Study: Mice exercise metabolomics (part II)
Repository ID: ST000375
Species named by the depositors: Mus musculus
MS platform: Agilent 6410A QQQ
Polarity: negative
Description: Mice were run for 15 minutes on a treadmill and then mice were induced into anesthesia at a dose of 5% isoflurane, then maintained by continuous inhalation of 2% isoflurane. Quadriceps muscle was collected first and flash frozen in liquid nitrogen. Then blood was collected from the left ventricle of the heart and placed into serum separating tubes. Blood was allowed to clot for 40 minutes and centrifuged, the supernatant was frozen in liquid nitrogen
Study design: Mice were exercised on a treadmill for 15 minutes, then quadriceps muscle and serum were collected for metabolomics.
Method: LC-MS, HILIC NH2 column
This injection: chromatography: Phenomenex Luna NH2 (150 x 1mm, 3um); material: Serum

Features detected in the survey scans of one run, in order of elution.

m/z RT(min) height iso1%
345.164 3.99 1.9e3 -
312.159 4.00 4.2e3 -
165.092 4.00 4.0e3 -
242.998 4.00 3.8e3 -
149.048 4.00 2.4e3 -
501.303 4.00 2.0e3 -
367.341 4.00 1.6e3 -
321.241 4.02 6.7e3 22
123.046 4.02 6.5e3 -
507.284 4.02 4.7e3 -
283.159 4.02 3.9e3 -
135.045 4.02 2.4e3 -
268.234 4.02 1.8e3 -
153.031 4.02 1.8e3 -
122.037 4.02 1.8e3 -
437.289 4.02 1.8e3 -
551.358 4.04 6.4e3 34
230.014 4.04 5.6e3 -
291.190 4.04 4.6e3 -
433.278 4.04 3.8e3 -
405.244 4.04 3.4e3 -
373.201 4.05 2.2e3 -
467.295 4.05 1.8e3 -
121.031 4.05 1.7e3 -
457.210 4.07 5.0e3 36
387.190 4.07 4.0e3 -
349.208 4.07 2.4e3 -
170.081 4.07 2.1e3 -
345.159 4.07 1.9e3 -
447.252 4.07 1.7e3 -
257.110 4.07 1.6e3 -
212.090 4.09 4.8e3 -
218.997 4.09 2.4e3 -
554.345 4.09 1.7e3 -
505.295 4.09 1.7e3 -
219.000 4.10 2.2e3 -
333.155 4.10 2.2e3 -
479.300 4.10 1.9e3 -
225.081 4.10 1.9e3 -
431.232 4.10 1.9e3 -
153.034 4.10 1.7e3 -
547.171 4.12 3.7e3 -
271.105 4.12 2.1e3 -
357.187 4.12 1.8e3 -
307.189 4.12 1.8e3 -
317.211 4.14 6.3e3 29
88.042 4.14 4.1e3 -
243.197 4.14 3.8e3 -
217.028 4.14 3.4e3 -
265.156 4.14 3.3e3 -
239.080 4.14 3.2e3 -
497.277 4.14 2.0e3 -
177.041 4.14 1.8e3 -
427.223 4.14 1.8e3 -
377.230 4.15 4.8e3 -
412.285 4.15 2.0e3 -
280.984 4.15 1.9e3 -
391.205 4.15 1.8e3 -
411.189 4.17 3.8e3 -
421.233 4.17 1.9e3 -
401.211 4.17 1.9e3 -
505.284 4.17 1.7e3 -
417.220 4.17 1.6e3 -
299.200 4.19 5.8e3 26
379.236 4.19 5.5e3 22
283.031 4.19 3.7e3 -
242.218 4.19 2.4e3 -
477.288 4.19 2.4e3 -
399.117 4.19 2.3e3 -
278.916 4.19 2.0e3 -
315.155 4.19 1.8e3 -
509.278 4.19 1.7e3 39
373.194 4.20 3.5e3 -
295.159 4.22 4.4e3 -
475.290 4.22 3.8e3 -
465.284 4.22 3.8e3 38
328.126 4.22 2.4e3 -
283.153 4.22 2.2e3 -
389.194 4.22 2.0e3 -
291.184 4.24 3.8e3 -
333.163 4.24 2.2e3 -
347.174 4.24 2.0e3 -
411.290 4.24 2.0e3 -
476.285 4.24 1.8e3 -
421.225 4.24 1.7e3 -
204.002 4.25 1.9e3 -
419.217 4.25 1.8e3 -
239.166 4.27 4.9e3 19
213.017 4.27 2.3e3 -
226.918 4.27 1.7e3 -
387.181 4.29 3.8e3 -
377.225 4.29 2.8e3 -
224.919 4.29 2.7e3 -
378.103 4.29 2.1e3 -
173.080 4.29 2.0e3 -
415.318 4.30 2.4e3 -
477.269 4.32 1.7e3 -
318.078 4.34 3.6e3 -
112.987 4.34 2.7e3 -
269.145 4.34 2.3e3 -
